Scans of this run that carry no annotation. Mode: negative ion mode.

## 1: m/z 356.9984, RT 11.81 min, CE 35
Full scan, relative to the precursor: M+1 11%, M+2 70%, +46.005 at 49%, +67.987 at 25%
m/z,relative abundance %
68.9953,34.0
92.9952,81.2
94.9944,23.4
104.9953,14.0
108.9901,38.9
112.9850,26.8
116.9951,100.0
120.9900,38.0
128.9961,34.8
130.9919,16.4
132.9901,23.0
140.9959,17.5
142.9919,42.9
146.9869,20.6
152.9961,22.3
154.9918,39.6
158.9868,17.8
161.0022,33.7
162.9983,12.0
166.9920,19.0
170.9866,43.1
173.0025,12.8
178.9927,21.1
182.9866,43.1
186.9980,19.6
190.9926,17.5
192.9884,15.2
202.9926,18.7
204.9885,39.9
222.9989,12.9
232.9834,40.7
252.9900,12.7
266.9850,16.1
268.9831,12.8
296.9949,12.5
316.9818,20.7

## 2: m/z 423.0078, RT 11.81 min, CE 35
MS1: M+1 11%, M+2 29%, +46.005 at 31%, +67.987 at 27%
m/z,relative abundance %
68.9953,5.7
92.9952,7.7
100.9332,4.0
108.9903,5.1
112.9850,6.5
116.9952,5.9
162.9991,4.2
170.9868,4.7
178.9929,4.6
192.9890,4.2
202.9929,4.3
204.9891,5.8
222.9985,4.5
228.9889,10.3
248.9950,15.7
250.9932,5.0
255.0051,4.5
266.9865,5.1
278.9854,100.0
280.2350,7.2
298.9920,58.8
314.9868,5.1
318.9983,19.8

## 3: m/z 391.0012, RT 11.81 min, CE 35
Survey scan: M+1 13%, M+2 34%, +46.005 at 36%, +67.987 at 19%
m/z,relative abundance %
68.9953,9.1
92.9952,8.3
94.9944,4.4
112.9851,8.3
116.9953,8.1
128.9961,6.7
146.9872,5.4
154.9920,4.5
162.9984,4.3
166.9926,5.1
178.9922,4.9
180.9893,5.2
190.9919,4.2
214.9925,5.1
216.9887,32.2
218.9865,5.6
222.9989,4.6
240.9892,4.4
242.9871,4.0
264.9890,6.6
266.9856,100.0
286.9920,35.6
290.9864,6.8
302.9862,7.0
306.9986,8.2
330.9814,5.6

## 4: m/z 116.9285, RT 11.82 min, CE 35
m/z,relative abundance %
99.9252,100.0
100.9254,5.9
116.9279,67.3

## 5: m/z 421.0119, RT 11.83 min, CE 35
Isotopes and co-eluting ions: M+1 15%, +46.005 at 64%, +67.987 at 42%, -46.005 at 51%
m/z,relative abundance %
92.9952,52.1
108.9901,27.9
112.9850,46.0
116.9953,39.6
120.9901,27.3
128.9962,52.2
130.9920,28.9
132.9902,34.6
140.9957,33.1
142.9921,25.6
146.9867,35.4
152.9962,63.6
154.9919,37.7
164.9960,27.2
170.9868,44.5
173.0024,44.9
178.9918,30.9
180.9891,40.2
186.9980,29.2
190.9921,37.4
198.9985,25.4
204.9884,28.4
210.9981,31.3
216.9888,28.3
222.9993,25.4
226.9930,25.5
228.9886,74.7
248.9950,44.4
252.9892,30.6
256.9834,100.0
266.9851,58.0
276.9890,51.5
279.2313,41.6
296.9957,43.7
316.9820,36.6
340.9828,35.7

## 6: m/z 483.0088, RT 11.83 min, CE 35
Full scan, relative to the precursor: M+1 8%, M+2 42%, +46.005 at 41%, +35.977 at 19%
m/z,relative abundance %
68.9953,14.8
92.9954,15.7
108.9901,15.9
112.9849,23.0
116.9955,12.2
146.9870,16.1
154.9919,13.3
170.9867,14.3
186.9979,14.6
190.9924,13.0
216.9885,20.7
222.9983,20.3
228.9896,13.8
240.9885,22.9
246.9984,13.2
248.9951,14.3
252.9883,53.0
258.9976,35.4
260.9946,14.9
266.9861,15.6
268.9832,24.1
272.9944,35.5
279.0037,62.6
280.9829,13.0
288.9899,16.7
290.9850,100.0
293.0016,14.0
299.0105,60.2
300.9901,12.0
310.9916,17.7
318.9800,86.9
319.0163,37.9
338.9859,71.1
339.0225,23.3
358.9923,47.4
378.9988,17.8

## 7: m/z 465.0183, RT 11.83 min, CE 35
m/z,relative abundance %
68.9953,14.2
92.9952,16.6
94.9945,13.1
96.9595,63.2
108.9900,20.2
112.9850,13.0
116.9279,13.5
128.9961,11.5
146.9870,11.4
154.9917,12.9
164.9962,12.6
170.9868,14.7
202.9921,13.1
205.0073,14.1
214.9922,20.0
216.9888,14.6
226.9935,11.4
228.9889,16.5
231.0044,13.4
234.9980,16.4
241.0082,12.9
250.9929,15.6
252.9882,72.1
255.0041,19.9
261.0135,19.9
264.9894,12.3
266.9850,14.3
272.9944,62.0
280.9829,66.3
281.0197,17.1
290.9855,17.8
293.0008,17.4
294.9803,14.5
300.9893,100.0
320.9956,56.1
341.0019,31.0

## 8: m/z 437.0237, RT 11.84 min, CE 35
m/z,relative abundance %
68.9953,14.1
92.9952,17.3
96.9595,12.3
108.9901,11.2
112.9850,14.4
116.9951,11.0
128.9962,7.1
132.9901,7.2
142.9919,7.5
146.9871,8.0
154.9921,11.4
158.9866,8.2
166.9919,11.7
170.9866,11.6
178.9923,8.1
182.9867,6.9
186.9983,7.0
192.9885,12.6
204.9885,17.0
216.9884,28.2
222.9982,11.3
228.9887,9.7
240.9889,9.3
252.9884,57.2
254.9856,6.9
264.9884,7.9
266.9850,50.3
272.9944,100.0
290.9857,12.4
293.0010,57.2
308.9954,6.6
313.0074,31.9
328.9827,7.0
332.9767,12.8
369.1724,16.9
376.9802,6.9

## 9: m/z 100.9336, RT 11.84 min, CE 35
m/z,relative abundance %
83.9304,64.0
100.9330,100.0

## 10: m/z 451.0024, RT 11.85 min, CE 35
m/z,relative abundance %
68.9954,12.6
92.9953,18.0
108.9901,13.8
112.9850,17.6
116.9954,17.0
146.9866,18.9
154.9918,19.2
170.9868,17.3
178.9920,16.9
182.9865,20.2
186.9977,16.1
190.9922,15.4
204.9887,20.1
205.1588,25.3
210.9981,14.2
214.9924,12.7
216.9886,22.1
226.9920,14.1
228.9886,23.5
240.9884,90.8
246.9978,51.0
248.9955,12.5
256.9834,25.3
260.9944,31.1
264.9888,12.3
266.9870,14.1
267.0039,58.4
278.9849,66.9
281.0008,20.1
282.9983,13.5
287.0102,46.8
298.9915,23.3
306.9800,100.0
307.0168,28.2
326.9862,48.9
346.9926,14.6

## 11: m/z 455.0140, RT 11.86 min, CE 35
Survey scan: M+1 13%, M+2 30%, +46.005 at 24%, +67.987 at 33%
m/z,relative abundance %
68.9953,10.5
92.9952,6.1
94.9943,4.2
108.9901,4.6
112.9850,9.6
116.9280,4.1
128.9961,5.3
130.9921,5.6
144.9908,4.0
146.9869,5.4
152.9960,4.1
170.9871,4.4
186.9981,8.5
192.9893,4.3
204.9889,9.5
216.9893,6.3
234.9982,5.1
240.9887,11.3
242.9873,4.2
260.9951,6.4
262.9937,4.6
268.9831,6.4
281.0008,5.8
288.9897,6.5
290.9855,100.0
304.9832,5.5
310.9919,52.1
326.9863,4.3
330.9983,26.4
351.0034,8.1
354.9792,4.6

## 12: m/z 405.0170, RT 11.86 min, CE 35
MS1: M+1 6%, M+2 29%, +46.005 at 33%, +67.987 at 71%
m/z,relative abundance %
68.9953,11.7
92.9952,19.8
94.9944,9.2
108.9902,8.7
112.9849,10.3
116.9278,9.6
116.9953,8.2
120.9901,6.1
128.9962,7.3
142.9920,10.9
146.9872,6.6
154.9917,19.0
170.9865,8.0
180.9889,7.4
192.9888,12.2
204.9884,24.7
212.9956,8.7
216.9890,10.5
228.9892,8.9
229.0074,6.8
231.0045,9.0
233.0024,6.6
236.9959,7.8
238.9928,8.4
240.9883,100.0
254.9850,37.7
256.9832,8.0
260.9943,89.1
276.9886,9.4
278.9849,11.8
281.0005,85.9
296.9955,8.6
301.0073,18.2
304.9829,6.0
324.9892,8.6
364.9811,6.9

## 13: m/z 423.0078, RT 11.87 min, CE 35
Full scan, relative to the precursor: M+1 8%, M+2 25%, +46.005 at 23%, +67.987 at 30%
m/z,relative abundance %
68.9953,5.4
92.9953,9.3
94.9946,4.4
108.9901,4.6
112.9850,8.1
116.9952,5.8
154.9920,5.5
180.9893,4.6
192.9890,5.4
202.9916,5.7
204.9887,5.3
228.9886,13.6
234.9985,6.4
248.9945,15.7
250.9924,5.3
254.9869,4.5
255.0044,5.8
256.9833,4.2
266.9857,5.2
274.9929,4.1
278.9848,100.0
298.9915,67.6
318.9979,19.6
339.0038,6.3

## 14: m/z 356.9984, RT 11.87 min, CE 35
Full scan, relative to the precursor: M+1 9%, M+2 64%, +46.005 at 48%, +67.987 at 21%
m/z,relative abundance %
68.9953,37.9
87.0082,14.1
92.9952,100.0
94.9943,22.8
104.9952,16.4
108.9901,32.4
112.9849,23.1
116.9952,83.7
120.9900,35.6
128.9961,49.1
130.9919,21.9
132.9900,18.5
140.9957,15.3
142.9918,38.8
146.9869,24.4
152.9959,20.2
154.9919,33.5
158.9868,23.4
161.0023,45.4
162.9978,13.8
166.9918,21.4
170.9866,49.5
178.9928,25.0
182.9867,32.2
186.9979,16.3
190.9926,11.2
202.9926,19.0
204.9884,54.0
222.9987,12.2
232.9833,48.0
240.9884,15.0
252.9899,11.1
266.9847,23.4
276.9895,11.1
296.9953,11.8
316.9828,17.8

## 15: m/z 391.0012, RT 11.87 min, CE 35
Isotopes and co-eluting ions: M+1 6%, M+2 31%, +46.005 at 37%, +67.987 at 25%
m/z,relative abundance %
68.9954,6.4
92.9953,9.0
100.9334,4.5
108.9902,5.3
112.9851,6.3
116.9953,9.9
128.9964,5.6
132.9901,5.1
142.9922,5.7
146.9867,5.4
152.9964,5.1
170.9871,5.0
178.9922,5.2
180.9889,8.6
190.9927,5.0
214.9926,6.5
216.9887,28.9
218.9872,5.2
222.9995,5.0
238.9936,4.7
242.9869,5.2
244.9830,4.7
264.9897,6.2
266.9856,100.0
282.9995,4.9
286.9920,35.9
290.9865,5.0
302.9865,5.9
306.9988,8.1
310.9940,6.2
330.9817,6.0

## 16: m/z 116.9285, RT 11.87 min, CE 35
m/z,relative abundance %
99.9252,100.0
100.9254,6.4
116.9279,57.1

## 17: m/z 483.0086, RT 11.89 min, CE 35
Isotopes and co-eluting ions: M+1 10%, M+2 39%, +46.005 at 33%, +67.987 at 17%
m/z,relative abundance %
68.9953,13.5
92.9952,16.9
94.9944,16.7
108.9900,15.5
112.9850,16.0
146.9867,14.9
154.9920,12.0
170.9868,17.0
178.9922,11.9
182.9866,17.2
192.9896,12.5
202.9925,12.6
210.9981,13.7
216.9888,20.2
222.9982,20.1
228.9888,16.7
238.9925,13.4
240.9888,15.0
252.9882,51.3
258.9981,30.2
260.9944,13.3
266.9853,14.4
268.9831,24.8
272.9945,39.4
279.0037,61.9
288.9890,18.7
290.9853,100.0
293.0013,13.1
299.0103,53.1
310.9916,19.1
318.9802,96.5
319.0164,30.2
338.9860,67.3
339.0232,16.6
358.9920,43.9
378.9986,14.5

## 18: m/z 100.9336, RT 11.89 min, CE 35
m/z,relative abundance %
83.9303,57.3
100.9330,100.0

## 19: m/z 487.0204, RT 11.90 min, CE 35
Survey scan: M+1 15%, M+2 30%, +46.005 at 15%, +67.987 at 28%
m/z,relative abundance %
68.9953,8.3
92.9952,10.1
94.9946,5.3
108.9901,7.6
112.9849,10.3
116.9956,4.8
120.9904,5.0
146.9874,6.2
170.9871,6.8
204.9893,6.9
214.9930,5.4
216.9891,7.0
219.0053,5.8
222.9996,5.3
228.9888,6.2
240.9897,5.0
244.9838,5.8
248.9947,6.9
252.9890,12.7
254.9871,6.6
266.9859,7.4
268.9838,6.0
272.9951,14.3
274.9926,11.0
278.9863,7.5
290.9863,7.2
293.0018,5.1
300.9905,5.8
302.9858,100.0
316.9825,6.6
318.9805,7.0
322.9920,80.7
338.9852,7.7
342.9981,41.8
363.0044,19.0
366.9808,4.8

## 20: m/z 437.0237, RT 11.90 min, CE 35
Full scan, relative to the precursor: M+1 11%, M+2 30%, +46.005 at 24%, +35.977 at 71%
m/z,relative abundance %
68.9954,11.8
92.9953,14.4
96.9595,9.4
108.9902,7.3
112.9851,17.4
116.9954,10.1
128.9958,8.1
146.9872,6.9
154.9920,13.1
166.9923,9.3
170.9871,11.7
180.9896,7.5
186.9982,6.9
192.9890,13.6
202.9927,6.5
204.9889,19.1
216.9888,28.3
222.9987,10.7
228.9895,7.5
240.9896,10.3
248.9966,8.3
252.9889,56.3
254.9856,6.4
266.9856,55.2
268.9839,7.8
270.9995,6.7
272.9950,100.0
286.9918,10.8
288.9900,11.2
290.9860,12.8
293.0016,58.6
304.9831,10.1
313.0079,28.4
332.9779,10.9
336.9891,6.7
369.1731,9.1

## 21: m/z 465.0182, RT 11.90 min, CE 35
m/z,relative abundance %
68.9953,12.8
92.9951,12.6
94.9944,14.0
96.9595,64.6
108.9900,16.3
112.9849,19.4
116.9280,12.6
146.9868,12.5
170.9868,15.8
178.9922,16.6
214.9917,15.6
216.9887,20.7
222.9986,17.0
228.9889,17.9
234.9982,21.7
241.0075,15.1
244.9836,14.1
248.9951,14.4
250.9928,15.5
252.9883,72.3
253.2169,13.9
255.0040,21.8
256.9831,16.5
261.0135,25.4
266.9851,23.4
272.9945,61.9
280.9830,71.0
281.0193,15.9
290.9860,18.3
293.0009,17.9
294.9801,13.0
300.9894,100.0
301.0255,12.5
320.9957,62.8
340.9813,13.8
341.0019,33.5

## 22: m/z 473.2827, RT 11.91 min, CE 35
m/z,relative abundance %
68.9953,3.7
87.0083,2.1
92.9952,4.0
112.9850,4.5
146.9869,3.4
170.9868,3.5
192.9893,2.2
204.9889,3.5
205.1589,26.1
222.9996,2.1
224.9968,2.6
233.0030,2.4
240.9892,3.4
242.9849,2.4
245.0019,3.1
248.9965,2.1
250.9929,2.4
260.9965,2.4
262.9930,2.5
264.9890,2.9
269.0027,2.4
276.9881,3.5
278.9857,5.7
280.9836,3.5
282.9995,2.2
289.0089,3.3
298.9919,2.5
300.9904,2.6
304.9834,2.4
309.0142,2.5
324.9898,2.2
328.9823,25.2
329.9859,3.1
348.9887,10.4
368.9946,4.0
473.2816,100.0

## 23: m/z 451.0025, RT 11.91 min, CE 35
m/z,relative abundance %
68.9953,17.5
92.9952,22.5
94.9945,13.9
108.9901,13.1
112.9850,16.7
116.9279,14.2
116.9951,16.1
128.9960,13.1
146.9869,18.3
154.9920,14.5
170.9866,20.7
178.9920,20.0
182.9868,12.3
186.9981,20.8
190.9924,18.4
198.9982,13.4
204.9885,24.7
210.9979,14.2
216.9883,16.4
226.9923,12.5
228.9887,19.4
240.9885,100.0
246.9977,45.8
248.9952,12.9
254.9859,12.2
256.9832,21.8
260.9946,36.1
267.0038,52.7
278.9849,72.6
281.0011,16.4
287.0102,42.1
298.9919,21.2
306.9801,96.2
307.0166,25.2
326.9864,46.9
346.9924,21.6

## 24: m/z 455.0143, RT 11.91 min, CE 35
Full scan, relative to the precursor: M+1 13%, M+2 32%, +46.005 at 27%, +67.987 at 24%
m/z,relative abundance %
68.9953,6.4
92.9952,5.7
112.9851,7.9
128.9967,4.1
146.9871,6.5
170.9870,7.0
186.9983,4.6
204.9889,5.4
216.9893,5.6
218.9863,4.6
222.9992,4.0
232.9835,5.1
240.9889,14.7
246.9990,4.9
254.9853,4.1
260.9951,6.8
264.9903,4.4
266.9865,4.6
281.0009,5.9
282.9984,5.4
288.9902,5.3
290.9857,100.0
304.9829,4.1
310.9922,50.6
326.9858,4.6
330.9986,24.2
351.0048,5.2
354.9807,4.0

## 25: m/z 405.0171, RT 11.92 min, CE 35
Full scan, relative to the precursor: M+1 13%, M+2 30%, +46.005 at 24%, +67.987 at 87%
m/z,relative abundance %
68.9953,10.6
92.9952,22.9
108.9901,11.6
112.9851,6.7
116.9280,8.3
116.9952,8.5
130.9919,6.7
140.9957,6.5
142.9918,8.2
146.9869,6.2
154.9918,19.1
166.9921,10.1
170.9865,8.8
180.9889,8.7
192.9886,11.8
204.9885,20.7
212.9959,8.0
216.9888,11.4
228.9886,10.1
231.0040,9.5
232.9830,6.6
233.0031,6.6
238.9929,7.4
240.9885,100.0
252.9883,10.3
254.9852,39.4
256.9833,7.7
260.9945,93.2
264.9895,6.4
276.9886,7.0
278.9854,12.6
281.0007,73.4
296.9955,7.6
301.0076,16.6
321.0138,6.5
324.9896,7.1

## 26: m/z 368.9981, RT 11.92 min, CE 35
m/z,relative abundance %
68.9953,5.7
92.9952,6.5
96.9595,100.0
108.9900,4.3
116.9952,5.6
128.9955,4.2
154.9918,6.1
170.9866,7.5
178.9918,19.8
194.9865,5.5
205.0073,8.9
214.9926,5.3
216.9883,23.4
225.0141,6.3
236.9946,4.6
240.9884,4.9
244.9833,22.9
264.9892,18.3
268.9832,4.1
284.9958,4.6
288.9888,4.2
328.9817,4.4

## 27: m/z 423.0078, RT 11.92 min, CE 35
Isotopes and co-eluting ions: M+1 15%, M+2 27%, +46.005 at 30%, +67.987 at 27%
m/z,relative abundance %
68.9952,5.4
92.9952,7.8
96.9595,5.4
112.9850,7.5
116.9951,9.6
146.9872,4.2
154.9918,5.6
170.9866,5.1
178.9925,4.6
192.9885,5.9
202.9924,4.7
204.9889,5.5
215.0113,4.6
228.9888,9.6
230.9866,4.2
234.9985,4.1
246.9983,4.5
248.9948,16.6
250.9927,4.9
254.9857,4.9
255.0036,5.1
256.9831,5.2
266.9856,4.8
276.9891,4.2
278.9849,100.0
279.9886,4.6
298.9915,61.0
314.9852,6.7
318.9975,21.2
342.9797,4.8

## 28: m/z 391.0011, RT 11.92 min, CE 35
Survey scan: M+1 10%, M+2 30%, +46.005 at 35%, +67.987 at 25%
m/z,relative abundance %
68.9954,6.7
92.9953,4.4
94.9946,4.2
108.9904,4.1
112.9850,6.0
116.9953,10.6
128.9963,6.3
132.9900,4.6
146.9869,5.7
154.9921,5.6
178.9926,7.8
180.9893,10.2
192.9892,4.1
194.9871,4.5
203.0118,4.5
207.0054,4.2
214.9928,5.8
216.9887,31.2
218.9871,5.7
222.9987,4.8
238.9935,5.7
242.9871,4.2
244.9843,5.0
262.9940,4.3
264.9897,7.2
266.9857,100.0
286.9921,36.8
290.9869,6.3
302.9858,6.6
306.9988,4.8
310.9925,4.0
330.9818,5.1
350.9869,4.4
370.9941,4.3

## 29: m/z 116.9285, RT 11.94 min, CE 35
m/z,relative abundance %
99.9252,100.0
100.9254,7.2
116.9279,63.6

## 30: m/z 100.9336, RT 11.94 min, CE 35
m/z,relative abundance %
83.9304,59.4
100.9331,100.0

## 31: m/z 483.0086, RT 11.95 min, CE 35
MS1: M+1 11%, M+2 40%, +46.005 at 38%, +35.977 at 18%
m/z,relative abundance %
68.9953,11.8
92.9952,15.2
108.9901,13.0
112.9849,16.4
128.9962,11.6
146.9870,13.1
170.9865,12.1
178.9925,12.8
198.9979,13.9
216.9885,17.6
222.9984,12.7
228.9889,16.4
231.0046,11.9
238.9926,11.8
240.9884,22.0
244.9828,13.7
248.9957,11.5
252.9884,52.6
254.9865,12.1
258.9979,41.4
266.9857,11.9
268.9830,24.9
272.9945,39.4
279.0038,55.3
281.0018,11.6
288.9889,13.3
290.9851,100.0
293.0007,14.0
299.0106,57.0
310.9918,18.2
318.9801,98.9
319.0164,30.9
338.9861,63.9
339.0230,17.5
358.9923,34.5
378.9982,16.7

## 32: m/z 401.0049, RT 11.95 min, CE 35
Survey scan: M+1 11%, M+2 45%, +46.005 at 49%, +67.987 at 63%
m/z,relative abundance %
68.9953,22.6
92.9952,34.1
108.9900,22.6
112.9848,20.2
116.9951,19.6
128.9960,18.8
130.9921,15.0
132.9900,14.2
140.9954,26.3
146.9867,21.5
154.9918,37.5
166.9927,15.4
170.9867,23.3
178.9918,23.8
182.9865,18.4
185.0019,13.7
190.9919,40.1
192.9889,15.8
197.0012,17.6
204.9885,18.9
210.9978,19.5
216.9881,17.0
217.0071,25.4
228.9884,96.0
237.0136,25.6
244.9833,16.0
248.9947,40.9
252.9883,18.8
256.9832,100.0
266.9850,23.3
276.9892,61.9
280.9827,14.9
290.9851,13.6
296.9957,34.4
300.9898,18.9
340.9815,20.6

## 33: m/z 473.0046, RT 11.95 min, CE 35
m/z,relative abundance %
68.9953,13.3
87.0083,9.8
92.9953,11.7
94.9944,11.2
112.9852,9.2
128.9961,9.2
146.9870,12.9
198.9983,8.9
204.9889,12.0
205.1588,83.1
228.9889,11.6
230.9868,10.0
240.9904,10.2
242.9858,10.2
245.0022,11.5
252.9892,13.0
265.0085,11.5
269.0023,9.0
278.9856,19.4
280.9829,11.0
284.9956,12.6
288.9911,9.2
289.0086,10.5
290.9866,9.3
298.9925,15.4
300.9896,11.4
304.9834,9.0
305.0023,9.7
306.9807,9.7
308.9963,8.8
324.9899,9.5
326.9867,8.6
328.9823,100.0
348.9884,37.2
368.9949,12.8
457.2491,13.1

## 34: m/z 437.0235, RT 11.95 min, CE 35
m/z,relative abundance %
68.9953,8.6
92.9953,13.5
108.9901,10.0
112.9850,8.4
116.9954,7.3
128.9963,9.0
146.9871,9.3
152.9964,6.9
154.9920,17.0
158.9868,9.7
170.9871,10.7
178.9925,7.1
180.9895,7.2
182.9868,7.9
186.9986,6.5
192.9885,12.3
204.9887,18.7
216.9886,26.2
222.9984,10.3
224.9955,6.4
228.9888,8.1
240.9894,9.3
244.9843,6.3
252.9889,49.0
266.9856,46.7
268.9840,6.9
272.9949,100.0
286.9920,9.6
290.9857,14.5
291.0042,6.7
293.0014,60.4
304.9828,8.0
308.9957,6.4
313.0079,29.7
332.9773,13.4
333.0139,7.3

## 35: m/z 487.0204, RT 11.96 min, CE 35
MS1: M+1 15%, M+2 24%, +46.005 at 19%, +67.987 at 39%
m/z,relative abundance %
68.9953,6.5
92.9951,6.8
108.9901,6.6
112.9850,11.3
116.9950,4.5
128.9961,7.4
146.9867,5.5
152.9962,4.5
154.9917,4.9
170.9868,6.1
176.9960,4.3
178.9928,4.3
182.9866,5.3
192.9891,6.0
204.9887,6.3
216.9885,7.5
228.9887,5.6
236.9957,6.5
242.9863,5.0
246.9985,5.1
248.9953,5.1
252.9886,9.5
266.9849,13.5
272.9946,16.4
274.9931,5.0
290.9864,4.9
294.9982,4.3
299.0114,4.8
302.9853,100.0
314.9854,4.7
316.9823,6.9
322.9914,89.7
323.0130,5.7
342.9977,41.4
363.0035,22.7
366.9805,5.6

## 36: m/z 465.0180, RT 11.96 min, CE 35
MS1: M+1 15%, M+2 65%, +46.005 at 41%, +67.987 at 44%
m/z,relative abundance %
68.9953,13.5
92.9952,18.1
96.9596,62.1
112.9850,15.1
116.9280,12.3
116.9954,13.6
146.9868,16.2
170.9868,15.5
178.9922,15.0
190.9920,14.6
194.9868,13.6
204.9888,12.5
206.9867,12.3
214.9923,18.9
216.9886,18.0
220.9831,12.3
222.9986,11.9
228.9887,17.8
234.9978,21.3
240.9890,14.1
244.9834,16.0
250.9932,16.7
252.9884,70.8
255.0041,25.0
256.9832,16.3
261.0135,19.9
266.9853,16.7
272.9946,67.0
280.9830,66.5
281.0196,13.4
290.9855,20.3
293.0012,15.0
300.9896,100.0
320.9957,65.8
341.0019,41.8
361.0087,17.0

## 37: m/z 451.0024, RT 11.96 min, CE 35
m/z,relative abundance %
92.9952,24.7
108.9900,21.4
112.9850,20.8
116.9953,15.4
128.9961,14.5
154.9919,18.9
166.9917,15.4
170.9867,16.8
182.9866,13.0
186.9982,15.2
190.9920,13.2
204.9885,27.0
210.9980,19.3
214.9923,12.5
216.9889,19.1
226.9922,12.9
228.9890,17.9
232.9835,12.5
240.9884,90.0
246.9980,46.9
248.9949,13.4
256.9831,21.8
260.9947,38.1
264.9883,12.6
266.9857,12.6
267.0040,55.5
278.9850,58.1
281.0013,17.0
287.0101,48.7
298.9918,22.2
306.9801,100.0
307.0163,26.7
326.9863,55.8
327.0236,14.3
346.9926,18.1
433.3677,14.7

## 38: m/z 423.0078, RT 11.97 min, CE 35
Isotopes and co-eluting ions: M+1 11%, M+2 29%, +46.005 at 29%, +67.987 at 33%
m/z,relative abundance %
68.9953,6.1
92.9953,8.6
96.9597,5.6
112.9851,6.0
116.9279,5.0
116.9952,8.0
146.9870,5.3
154.9921,5.3
170.9869,4.1
204.9891,4.1
206.9874,4.3
214.9931,4.2
228.9891,10.6
230.9868,4.1
234.9991,4.4
248.9949,15.7
250.9931,5.7
256.9841,6.0
266.9866,4.6
278.9855,100.0
298.9921,50.8
314.9856,5.2
318.9984,15.7
339.0049,5.1
342.9802,4.6

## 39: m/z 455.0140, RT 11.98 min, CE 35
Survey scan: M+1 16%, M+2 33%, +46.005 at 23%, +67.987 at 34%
m/z,relative abundance %
68.9954,4.9
92.9953,5.3
94.9947,4.2
100.9332,5.1
108.9902,6.7
112.9850,9.9
116.9281,5.2
128.9963,5.5
146.9869,5.2
154.9921,6.0
170.9868,6.9
178.9926,4.9
186.9986,4.4
192.9892,4.8
204.9883,5.0
216.9889,6.8
218.9869,6.1
234.9979,4.8
240.9888,14.6
242.9867,5.4
250.9934,4.0
252.9899,4.2
254.9856,4.9
260.9950,6.0
266.9863,4.5
268.9840,5.7
281.0014,5.3
286.9928,6.5
288.9895,4.5
290.9857,100.0
304.9835,5.4
306.9810,4.7
310.9921,55.8
326.9864,4.6
330.9981,30.2
351.0043,9.4

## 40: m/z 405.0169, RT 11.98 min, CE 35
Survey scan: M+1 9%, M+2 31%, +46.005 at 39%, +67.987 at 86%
m/z,relative abundance %
68.9953,11.7
92.9952,24.5
94.9945,7.2
108.9899,11.9
112.9848,10.1
116.9278,7.4
116.9952,9.4
128.9959,7.0
130.9921,9.2
142.9920,7.3
144.9908,5.9
154.9919,14.5
166.9923,10.0
180.9895,6.9
192.9886,14.6
204.9885,21.4
212.9960,8.7
214.9927,7.5
216.9889,7.3
218.9870,5.9
228.9885,11.7
231.0047,9.5
233.0031,6.2
240.9884,100.0
252.9895,6.0
254.9852,33.3
260.9945,72.9
268.9831,5.9
276.9887,11.6
278.9846,13.3
281.0006,63.3
301.0078,18.1
304.9833,8.6
320.9769,7.4
321.0145,6.1
324.9898,8.4

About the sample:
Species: Homo sapiens
Mass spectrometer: Thermo Orbitrap Fusion Lumos Tribrid
Study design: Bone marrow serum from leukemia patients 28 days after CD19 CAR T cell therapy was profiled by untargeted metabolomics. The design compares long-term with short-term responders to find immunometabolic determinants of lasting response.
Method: reversed-phase negative
Treatment: CD19 CAR T cell therapy
Material: bone marrow serum
Time: day 28 after CAR T infusion
Clinical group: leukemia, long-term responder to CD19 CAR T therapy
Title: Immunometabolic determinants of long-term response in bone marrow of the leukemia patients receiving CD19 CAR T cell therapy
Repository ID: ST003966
